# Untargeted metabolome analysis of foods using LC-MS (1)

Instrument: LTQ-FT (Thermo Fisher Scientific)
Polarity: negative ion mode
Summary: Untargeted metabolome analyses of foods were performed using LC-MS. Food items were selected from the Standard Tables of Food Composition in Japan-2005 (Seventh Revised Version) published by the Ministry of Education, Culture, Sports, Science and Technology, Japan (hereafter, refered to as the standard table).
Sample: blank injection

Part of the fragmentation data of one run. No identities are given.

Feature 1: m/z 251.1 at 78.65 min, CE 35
169.2|7% 179.1|6% 183.2|8% 195.4|10% 207.0|57% 208.3|10% 209.1|33% 214.8|17% 221.5|6% 222.1|9% 223.2|11% 233.0|45% 235.1|6% 251.2|100%

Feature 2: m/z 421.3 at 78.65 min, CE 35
296.0|6% 321.5|9% 325.2|19% 325.8|13% 339.3|34% 347.4|17% 353.3|10% 357.4|40% 359.2|12% 375.3|36% 377.1|14% 385.2|9% 403.2|100% 404.2|8%

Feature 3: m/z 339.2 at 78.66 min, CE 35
183.1|9% 271.5|3% 291.2|5% 295.0|12% 311.4|3% 321.2|100% 322.0|4% 323.2|23%

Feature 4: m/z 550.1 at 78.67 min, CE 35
181.4|11% 201.8|17% 219.8|93% 339.2|13% 412.0|11% 454.3|100% 504.3|28% 506.3|28% 512.3|20% 513.2|16% 514.3|37% 527.1|12% 532.0|73% 533.0|11%

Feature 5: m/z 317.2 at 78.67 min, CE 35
300.2|100%

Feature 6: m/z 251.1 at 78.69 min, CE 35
153.0|14% 183.2|6% 189.1|3% 207.2|23% 208.3|21% 209.2|21% 214.9|8% 215.8|3% 221.2|4% 222.0|3% 223.3|11% 233.0|30% 236.2|4% 251.1|100%

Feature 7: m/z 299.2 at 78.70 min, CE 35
221.4|5% 237.1|9% 251.2|4% 253.2|20% 255.2|100% 256.1|5% 261.9|10% 263.5|27% 271.4|6% 280.6|16% 281.3|74% 282.3|9% 283.3|69% 284.2|12%

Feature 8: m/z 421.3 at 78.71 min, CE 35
245.3|7% 255.3|8% 283.1|11% 325.4|18% 339.3|50% 341.5|11% 355.1|17% 357.4|60% 375.2|100% 386.1|9% 392.4|22% 402.6|9% 403.3|94% 411.3|30%

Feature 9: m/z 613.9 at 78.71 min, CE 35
283.3|54% 290.3|36% 341.2|40% 383.2|41% 442.9|63% 515.0|52% 525.8|49% 534.1|46% 542.1|44% 567.4|54% 568.2|90% 570.0|71% 577.5|41% 595.2|100%

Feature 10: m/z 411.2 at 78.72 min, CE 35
203.1|31% 289.3|32% 311.5|23% 321.3|17% 339.1|75% 349.2|39% 357.5|71% 367.1|100% 374.3|14% 391.4|32% 392.5|66% 393.5|43% 394.4|24% 395.4|23%

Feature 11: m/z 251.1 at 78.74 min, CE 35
165.1|3% 181.1|8% 183.0|8% 195.1|12% 206.1|6% 207.1|37% 208.1|13% 209.3|18% 215.0|5% 222.1|12% 223.2|31% 233.2|6% 235.1|4% 251.1|100%

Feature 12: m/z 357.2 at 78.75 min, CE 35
271.0|3% 313.0|5% 323.3|12% 339.3|100% 341.4|13%

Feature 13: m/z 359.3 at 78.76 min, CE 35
313.3|4% 340.4|10% 341.4|100% 343.3|7%

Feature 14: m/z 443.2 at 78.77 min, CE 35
172.9|15% 181.3|13% 199.3|18% 353.4|75% 355.6|30% 368.4|21% 387.4|57% 389.5|15% 397.4|56% 399.0|67% 406.3|81% 407.2|82% 408.2|69% 425.3|100%

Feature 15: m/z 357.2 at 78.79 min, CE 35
285.3|4% 299.3|3% 313.3|3% 323.3|10% 339.3|100% 341.2|14%

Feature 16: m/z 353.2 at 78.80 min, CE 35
259.2|17% 309.1|14% 310.1|6% 317.1|8% 318.0|4% 335.2|100% 336.1|5% 337.2|27%

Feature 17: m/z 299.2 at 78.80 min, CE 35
221.3|4% 237.2|3% 239.3|3% 253.2|11% 255.2|100% 261.9|4% 263.0|12% 263.8|11% 271.3|4% 280.1|6% 281.2|66% 283.2|37%

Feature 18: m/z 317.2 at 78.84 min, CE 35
299.3|100% 301.3|3%

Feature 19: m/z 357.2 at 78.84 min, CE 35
257.2|3% 271.2|4% 313.1|4% 323.3|9% 339.3|100% 341.3|13%

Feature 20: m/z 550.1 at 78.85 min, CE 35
202.0|12% 219.9|63% 236.1|8% 246.9|6% 251.2|7% 262.0|10% 436.2|13% 452.0|7% 454.2|100% 486.0|9% 503.5|7% 513.9|31% 531.5|13% 535.1|7%

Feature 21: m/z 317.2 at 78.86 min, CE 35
300.3|100%

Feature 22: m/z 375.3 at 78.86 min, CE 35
297.2|8% 303.6|5% 313.3|10% 329.0|11% 331.1|6% 339.5|17% 343.5|6% 357.4|100% 358.5|4% 359.2|3%

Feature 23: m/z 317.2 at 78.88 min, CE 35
299.3|100%

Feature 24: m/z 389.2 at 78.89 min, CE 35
159.2|10% 191.1|10% 205.1|9% 219.2|8% 233.2|52% 275.3|10% 289.2|37% 303.2|25% 329.3|11% 345.1|9% 353.2|16% 371.3|100% 372.3|9% 379.8|8%

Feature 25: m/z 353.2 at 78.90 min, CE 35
259.3|15% 277.2|4% 309.3|13% 317.2|5% 334.7|5% 335.3|100% 337.3|31%

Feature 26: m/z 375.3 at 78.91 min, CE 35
283.2|6% 297.5|7% 313.3|4% 319.1|5% 325.5|3% 329.3|7% 331.1|7% 336.8|3% 339.3|19% 341.3|4% 343.4|10% 347.0|3% 357.2|100%

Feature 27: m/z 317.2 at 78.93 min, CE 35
299.3|100%

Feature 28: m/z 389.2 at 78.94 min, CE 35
143.1|11% 157.1|16% 205.1|25% 219.1|10% 233.2|30% 245.2|11% 289.3|32% 303.3|18% 329.4|9% 343.0|10% 345.1|10% 371.3|100% 372.4|22% 373.2|14%

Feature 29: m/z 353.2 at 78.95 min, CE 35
259.3|20% 309.2|6% 311.3|5% 319.4|3% 335.3|100% 337.3|13%

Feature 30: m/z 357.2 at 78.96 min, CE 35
341.2|100% 343.2|10%

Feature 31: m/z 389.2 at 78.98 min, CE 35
157.1|13% 205.1|14% 219.0|21% 233.2|47% 275.4|13% 289.3|33% 303.2|28% 327.0|10% 329.4|12% 343.3|11% 345.3|18% 353.2|12% 371.2|100% 372.4|18%

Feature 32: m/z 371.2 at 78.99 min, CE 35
327.3|7% 353.2|100% 355.3|7%

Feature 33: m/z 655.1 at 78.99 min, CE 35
323.1|3% 372.3|3% 421.3|3% 447.3|100% 627.2|29% 636.2|4% 637.6|6%

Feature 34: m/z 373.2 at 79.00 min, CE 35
327.1|3% 337.3|19% 341.2|3% 355.3|100% 357.0|17%

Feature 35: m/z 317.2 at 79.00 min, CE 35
300.2|100%

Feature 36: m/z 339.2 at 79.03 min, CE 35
183.0|5% 294.7|4% 321.3|100% 323.2|19%

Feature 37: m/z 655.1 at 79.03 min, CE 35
447.3|100% 608.3|6% 609.0|9% 611.5|4% 619.1|7% 627.3|56% 636.8|7% 637.4|6% 654.8|3%

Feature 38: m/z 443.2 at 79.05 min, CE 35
311.5|16% 322.8|16% 353.3|34% 355.3|27% 375.0|23% 380.9|26% 387.5|46% 397.2|20% 399.1|53% 406.1|38% 407.1|58% 408.1|37% 425.2|100% 426.0|19%

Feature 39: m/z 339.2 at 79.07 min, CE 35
183.0|6% 184.0|3% 268.1|3% 291.3|3% 295.2|8% 321.3|100% 323.3|17%

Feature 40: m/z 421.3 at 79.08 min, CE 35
130.9|9% 193.1|10% 281.4|22% 298.1|9% 325.3|33% 329.3|11% 339.2|10% 357.3|100% 375.3|36% 377.0|25% 384.2|8% 393.8|10% 403.4|94% 404.1|11%

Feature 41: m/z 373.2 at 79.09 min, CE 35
329.1|4% 337.3|27% 339.3|4% 355.3|100% 356.3|5% 357.3|23%

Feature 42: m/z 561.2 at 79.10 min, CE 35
286.0|44% 296.3|26% 409.6|23% 443.2|34% 450.1|21% 507.2|33% 515.3|92% 516.3|35% 517.4|46% 519.0|18% 526.3|53% 538.7|23% 542.5|46% 543.4|100%

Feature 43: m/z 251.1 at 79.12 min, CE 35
193.8|10% 195.1|39% 206.9|45% 214.7|34% 223.1|36% 233.1|20% 235.2|11% 250.9|100%

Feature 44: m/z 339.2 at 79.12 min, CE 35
183.2|5% 291.3|3% 295.2|7% 321.2|100% 322.1|3% 323.2|24%

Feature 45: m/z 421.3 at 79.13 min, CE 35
135.0|11% 153.1|14% 284.0|14% 313.1|12% 325.4|44% 339.3|37% 353.6|21% 357.4|100% 375.0|56% 377.7|18% 403.3|45% 403.9|26% 404.8|14% 412.2|10%

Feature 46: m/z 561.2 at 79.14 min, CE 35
239.2|11% 414.1|15% 427.0|13% 446.9|19% 500.0|22% 514.6|66% 515.3|70% 516.5|19% 518.1|21% 521.6|20% 524.3|24% 539.2|11% 542.8|100% 543.5|16%

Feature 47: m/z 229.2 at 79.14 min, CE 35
127.0|5% 167.0|5% 169.3|3% 183.2|25% 185.2|5% 193.2|9% 209.2|5% 211.2|100% 213.1|7%

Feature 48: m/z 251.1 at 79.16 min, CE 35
160.9|9% 165.3|5% 169.0|6% 179.1|11% 183.3|5% 193.4|8% 195.2|12% 207.2|14% 209.3|22% 215.1|8% 222.1|13% 223.1|17% 233.0|18% 251.1|100%

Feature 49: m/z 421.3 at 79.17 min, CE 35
153.2|12% 233.1|12% 275.2|12% 277.0|19% 321.4|39% 325.3|79% 339.5|35% 350.2|23% 353.2|13% 357.5|100% 369.4|15% 374.7|29% 377.0|30% 403.4|94%

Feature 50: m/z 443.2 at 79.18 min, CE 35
255.1|25% 277.2|19% 335.2|22% 353.4|43% 355.2|26% 363.5|16% 371.2|33% 397.1|39% 398.4|17% 406.2|44% 407.3|100% 408.2|67% 424.5|62% 425.4|44%

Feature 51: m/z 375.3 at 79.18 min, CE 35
205.0|5% 243.4|5% 307.2|3% 313.3|7% 317.5|4% 328.3|4% 331.2|18% 339.3|25% 343.2|12% 356.1|5% 357.2|100% 358.5|19% 359.4|13%

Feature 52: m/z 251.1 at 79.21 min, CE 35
96.9|6% 160.9|6% 165.1|8% 177.2|8% 194.4|7% 195.2|7% 205.8|10% 207.1|38% 208.0|9% 209.2|25% 214.9|7% 223.2|21% 233.1|29% 251.1|100%

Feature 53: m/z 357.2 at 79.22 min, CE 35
263.3|4% 285.3|4% 311.1|4% 313.3|3% 323.3|8% 339.3|100% 341.4|15%

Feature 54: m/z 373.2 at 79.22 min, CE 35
311.2|5% 337.4|22% 339.2|4% 355.3|100% 357.1|23%

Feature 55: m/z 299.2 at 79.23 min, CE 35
231.0|3% 237.2|9% 239.3|6% 253.3|10% 255.2|100% 255.8|4% 256.4|5% 261.8|10% 263.2|9% 263.9|4% 281.2|94% 283.2|60% 284.2|3%

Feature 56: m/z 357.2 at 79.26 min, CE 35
243.1|5% 257.2|4% 311.2|6% 323.3|11% 339.3|100% 341.2|13%

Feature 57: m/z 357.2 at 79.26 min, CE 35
340.6|13% 341.4|100% 343.2|9%

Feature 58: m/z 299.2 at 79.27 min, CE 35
239.3|5% 253.2|15% 255.2|100% 256.1|9% 262.0|6% 263.0|13% 264.0|4% 280.3|6% 281.2|65% 283.2|30%

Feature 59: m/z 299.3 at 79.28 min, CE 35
231.1|4% 237.2|19% 243.3|4% 253.2|12% 255.2|71% 256.3|12% 263.2|6% 263.9|18% 280.1|4% 281.2|100% 283.2|53% 284.1|5%

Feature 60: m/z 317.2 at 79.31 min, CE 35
299.3|100%
